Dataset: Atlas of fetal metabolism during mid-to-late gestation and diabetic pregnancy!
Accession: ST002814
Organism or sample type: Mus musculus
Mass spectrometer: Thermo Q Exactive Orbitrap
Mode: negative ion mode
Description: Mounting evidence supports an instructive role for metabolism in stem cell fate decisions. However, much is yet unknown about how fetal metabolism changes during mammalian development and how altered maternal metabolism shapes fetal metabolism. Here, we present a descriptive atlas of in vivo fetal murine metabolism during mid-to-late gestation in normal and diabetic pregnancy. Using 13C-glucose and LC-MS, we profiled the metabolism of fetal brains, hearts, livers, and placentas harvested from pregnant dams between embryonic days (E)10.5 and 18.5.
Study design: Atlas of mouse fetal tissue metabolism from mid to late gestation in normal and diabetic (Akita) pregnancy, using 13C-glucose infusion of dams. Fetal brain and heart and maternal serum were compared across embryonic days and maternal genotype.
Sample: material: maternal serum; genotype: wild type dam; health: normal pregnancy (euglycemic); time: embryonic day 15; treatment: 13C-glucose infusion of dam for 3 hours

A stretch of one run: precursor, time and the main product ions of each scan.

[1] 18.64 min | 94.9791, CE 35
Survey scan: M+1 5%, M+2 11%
# M/Z | relative abundance
76.9684 | 100
94.9790 | 60

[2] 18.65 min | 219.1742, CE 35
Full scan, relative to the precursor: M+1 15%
# M/Z | relative abundance
94.9915 | 1
219.1743 | 100

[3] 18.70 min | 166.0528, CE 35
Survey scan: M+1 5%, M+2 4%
# M/Z | relative abundance
56.9942 | 3
60.9916 | 12
68.9942 | 19
79.9557 | 33
80.9637 | 3
122.0314 | 1
122.9659 | 35
136.0517 | 1
140.9765 | 21
166.0527 | 100

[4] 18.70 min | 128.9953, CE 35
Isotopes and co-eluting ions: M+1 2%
# M/Z | relative abundance
57.0332 | 3
58.9924 | 91
68.9941 | 82
85.0278 | 10
128.9952 | 100

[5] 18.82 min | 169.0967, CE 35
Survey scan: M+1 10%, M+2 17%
# M/Z | relative abundance
56.8906 | 6
70.0704 | 6
125.0954 | 8
169.0968 | 100

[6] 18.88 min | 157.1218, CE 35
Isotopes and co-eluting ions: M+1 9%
# M/Z | relative abundance
56.9946 | 3
64.0058 | 2
74.0232 | 4
94.9786 | 3
113.0592 | 4
157.1219 | 100

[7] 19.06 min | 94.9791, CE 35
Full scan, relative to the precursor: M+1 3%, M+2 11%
# M/Z | relative abundance
76.9685 | 100
94.9790 | 63

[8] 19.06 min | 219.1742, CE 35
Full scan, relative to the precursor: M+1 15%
# M/Z | relative abundance
94.9914 | 1
219.1743 | 100

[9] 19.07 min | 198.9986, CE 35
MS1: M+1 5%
# M/Z | relative abundance
58.9924 | 21
60.9917 | 10
68.9942 | 31
128.9953 | 100
130.9907 | 4
146.9857 | 14
154.9585 | 3

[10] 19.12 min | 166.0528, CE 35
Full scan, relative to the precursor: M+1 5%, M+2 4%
# M/Z | relative abundance
56.9943 | 4
60.9916 | 10
68.9942 | 18
79.9558 | 37
80.9635 | 3
122.9660 | 37
136.0513 | 1
140.9765 | 17
166.0528 | 100

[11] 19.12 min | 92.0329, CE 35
# M/Z | relative abundance
69.5278 | 4
73.0100 | 8
75.9888 | 8
82.5566 | 4
88.6144 | 4
92.0329 | 100

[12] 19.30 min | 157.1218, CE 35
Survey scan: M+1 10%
# M/Z | relative abundance
56.9941 | 3
60.9916 | 4
66.9478 | 3
74.0230 | 4
113.0592 | 6
157.1219 | 100

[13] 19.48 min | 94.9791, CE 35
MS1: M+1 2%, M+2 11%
# M/Z | relative abundance
76.9685 | 100
94.9791 | 63

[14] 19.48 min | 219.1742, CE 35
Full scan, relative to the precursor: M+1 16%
# M/Z | relative abundance
94.9914 | 1
219.1744 | 100

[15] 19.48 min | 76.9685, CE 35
# M/Z | relative abundance
56.8087 | 1
58.9703 | 2
59.9839 | 2
60.1398 | 1
61.8436 | 1
76.9685 | 100

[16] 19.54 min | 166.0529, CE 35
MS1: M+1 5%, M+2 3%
# M/Z | relative abundance
56.9943 | 3
60.9916 | 9
68.9942 | 16
79.9558 | 37
80.9636 | 3
122.0312 | 1
122.9659 | 34
140.9764 | 16
166.0527 | 100

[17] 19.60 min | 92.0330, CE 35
# M/Z | relative abundance
73.0102 | 7
74.9896 | 6
75.9890 | 4
92.0329 | 100

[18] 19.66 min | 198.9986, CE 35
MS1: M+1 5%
# M/Z | relative abundance
58.9924 | 22
60.9916 | 7
68.9942 | 25
128.9952 | 100
146.9860 | 13
154.9584 | 5

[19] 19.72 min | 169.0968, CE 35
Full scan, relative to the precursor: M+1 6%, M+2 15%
# M/Z | relative abundance
71.0124 | 11
75.0009 | 5
125.0951 | 11
142.1221 | 9
169.0969 | 100

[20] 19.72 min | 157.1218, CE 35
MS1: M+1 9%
# M/Z | relative abundance
52.9434 | 2
60.9916 | 4
74.0231 | 6
74.9922 | 2
113.0592 | 5
157.1218 | 100

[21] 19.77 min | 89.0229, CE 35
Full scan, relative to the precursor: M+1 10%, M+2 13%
# M/Z | relative abundance
71.0124 | 4
73.0099 | 3
87.0071 | 1
89.0228 | 100

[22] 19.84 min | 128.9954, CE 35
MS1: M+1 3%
# M/Z | relative abundance
58.9924 | 75
66.0202 | 3
68.9942 | 67
85.0277 | 7
128.9953 | 100

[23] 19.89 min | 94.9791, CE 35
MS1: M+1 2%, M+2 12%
# M/Z | relative abundance
76.9684 | 100
94.9790 | 65

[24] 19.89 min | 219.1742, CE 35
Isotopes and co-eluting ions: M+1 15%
# M/Z | relative abundance
219.0787 | 1
219.1023 | 1
219.1398 | 1
219.1743 | 100
219.2180 | 1
219.2579 | 1

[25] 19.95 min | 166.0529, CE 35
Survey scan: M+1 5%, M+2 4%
# M/Z | relative abundance
56.9943 | 3
60.9916 | 8
68.9942 | 16
79.9557 | 37
80.9636 | 3
122.9659 | 34
140.9765 | 17
166.0527 | 100

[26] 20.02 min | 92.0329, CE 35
# M/Z | relative abundance
65.0131 | 5
73.0098 | 8
75.9889 | 8
90.0171 | 4
92.0329 | 100

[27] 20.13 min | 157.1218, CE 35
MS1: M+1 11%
# M/Z | relative abundance
74.0231 | 5
94.9787 | 3
94.9910 | 2
113.0598 | 3
123.1381 | 3
123.9344 | 2
151.8953 | 2
157.1220 | 100

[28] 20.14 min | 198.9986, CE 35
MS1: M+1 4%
# M/Z | relative abundance
58.9924 | 21
60.9916 | 4
68.9942 | 27
128.9953 | 100
146.9859 | 13
154.9583 | 6

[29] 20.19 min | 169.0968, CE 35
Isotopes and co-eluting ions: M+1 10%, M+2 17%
# M/Z | relative abundance
53.9200 | 5
60.0853 | 5
61.0071 | 6
125.0958 | 12
142.1222 | 19
153.0903 | 7
169.0970 | 100

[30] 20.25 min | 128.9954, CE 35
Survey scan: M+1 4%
# M/Z | relative abundance
58.9924 | 82
59.9960 | 3
68.9943 | 78
85.0278 | 8
105.1245 | 3
128.9953 | 100

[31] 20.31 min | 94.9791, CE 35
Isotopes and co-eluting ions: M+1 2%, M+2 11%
# M/Z | relative abundance
76.9685 | 100
94.9790 | 67

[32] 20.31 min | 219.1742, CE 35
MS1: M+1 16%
# M/Z | relative abundance
219.0854 | 1
219.1394 | 1
219.1743 | 100
219.2187 | 1
219.2506 | 1

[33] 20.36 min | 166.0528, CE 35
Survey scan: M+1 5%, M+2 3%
# M/Z | relative abundance
56.9943 | 3
60.9916 | 9
68.9942 | 17
79.9558 | 37
80.9635 | 3
122.0311 | 1
122.9659 | 30
140.9765 | 16
166.0528 | 100

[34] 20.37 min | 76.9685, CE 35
# M/Z | relative abundance
52.8098 | 1
54.8198 | 1
58.9704 | 2
59.9837 | 4
76.9685 | 100

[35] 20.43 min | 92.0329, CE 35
# M/Z | relative abundance
50.3120 | 4
50.4617 | 4
54.7420 | 4
59.7868 | 4
73.0100 | 9
75.3955 | 5
75.9887 | 8
92.0329 | 100

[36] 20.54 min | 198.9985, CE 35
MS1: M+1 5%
# M/Z | relative abundance
58.9924 | 23
60.9916 | 4
68.9942 | 30
128.9953 | 100
146.9859 | 14
154.9582 | 4

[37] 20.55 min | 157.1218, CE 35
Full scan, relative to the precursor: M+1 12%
# M/Z | relative abundance
60.9916 | 4
94.9913 | 3
103.0009 | 2
105.8615 | 2
113.0595 | 5
115.0215 | 3
134.9717 | 2
157.1219 | 100

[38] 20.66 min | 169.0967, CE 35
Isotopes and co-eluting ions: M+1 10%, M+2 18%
# M/Z | relative abundance
71.0120 | 12
90.0041 | 6
125.0956 | 20
142.1220 | 15
169.0967 | 100

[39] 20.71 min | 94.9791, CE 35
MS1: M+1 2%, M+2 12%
# M/Z | relative abundance
76.9684 | 100
94.9790 | 64

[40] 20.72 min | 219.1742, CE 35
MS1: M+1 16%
# M/Z | relative abundance
219.0944 | 1
219.1393 | 1
219.1742 | 100
219.2192 | 1
219.2654 | 1

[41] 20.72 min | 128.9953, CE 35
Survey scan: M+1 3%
# M/Z | relative abundance
58.9924 | 80
68.9942 | 67
70.0746 | 3
83.0482 | 3
85.0278 | 8
99.0446 | 4
128.9953 | 100

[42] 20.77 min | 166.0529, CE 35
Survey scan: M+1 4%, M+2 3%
# M/Z | relative abundance
56.9944 | 2
60.9916 | 9
68.9942 | 17
79.9557 | 36
80.9637 | 4
122.0314 | 1
122.9659 | 29
140.9765 | 14
166.0527 | 100

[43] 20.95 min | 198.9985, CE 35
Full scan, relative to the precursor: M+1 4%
# M/Z | relative abundance
58.9924 | 24
60.9916 | 7
68.9942 | 26
78.9575 | 4
128.9952 | 100
146.9857 | 16
154.9581 | 7

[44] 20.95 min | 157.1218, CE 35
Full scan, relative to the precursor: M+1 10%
# M/Z | relative abundance
60.9916 | 4
64.0501 | 2
74.0231 | 3
105.0976 | 3
111.8418 | 2
113.0592 | 7
116.9377 | 2
116.9680 | 2
134.9712 | 3
157.1218 | 100

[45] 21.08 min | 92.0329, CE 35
# M/Z | relative abundance
50.9076 | 4
53.9646 | 4
65.0129 | 7
73.0098 | 8
75.0636 | 5
75.9884 | 6
92.0329 | 100

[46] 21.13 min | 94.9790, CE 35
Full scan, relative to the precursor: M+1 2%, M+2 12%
# M/Z | relative abundance
76.9684 | 100
94.9790 | 66

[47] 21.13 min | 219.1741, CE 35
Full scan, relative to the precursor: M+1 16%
# M/Z | relative abundance
94.9913 | 1
219.1743 | 100

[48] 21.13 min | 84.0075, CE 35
# M/Z | relative abundance
52.3137 | 78
60.5274 | 71
62.2558 | 77
65.7831 | 86
69.4555 | 100

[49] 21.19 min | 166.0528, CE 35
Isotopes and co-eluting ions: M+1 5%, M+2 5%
# M/Z | relative abundance
56.9943 | 2
60.9916 | 5
68.9942 | 14
79.9557 | 33
80.9635 | 3
122.9658 | 17
140.9764 | 10
166.0527 | 100

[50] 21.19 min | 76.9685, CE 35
# M/Z | relative abundance
51.1976 | 1
56.6584 | 1
58.9703 | 2
59.9837 | 3
69.1739 | 1
76.9685 | 100

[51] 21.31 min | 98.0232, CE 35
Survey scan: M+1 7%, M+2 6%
# M/Z | relative abundance
57.4379 | 3
59.6958 | 5
60.9417 | 5
65.8280 | 4
67.5926 | 4
68.7928 | 4
68.9942 | 5
72.3460 | 4
72.3500 | 5
79.7997 | 4
81.4967 | 4
98.0232 | 100
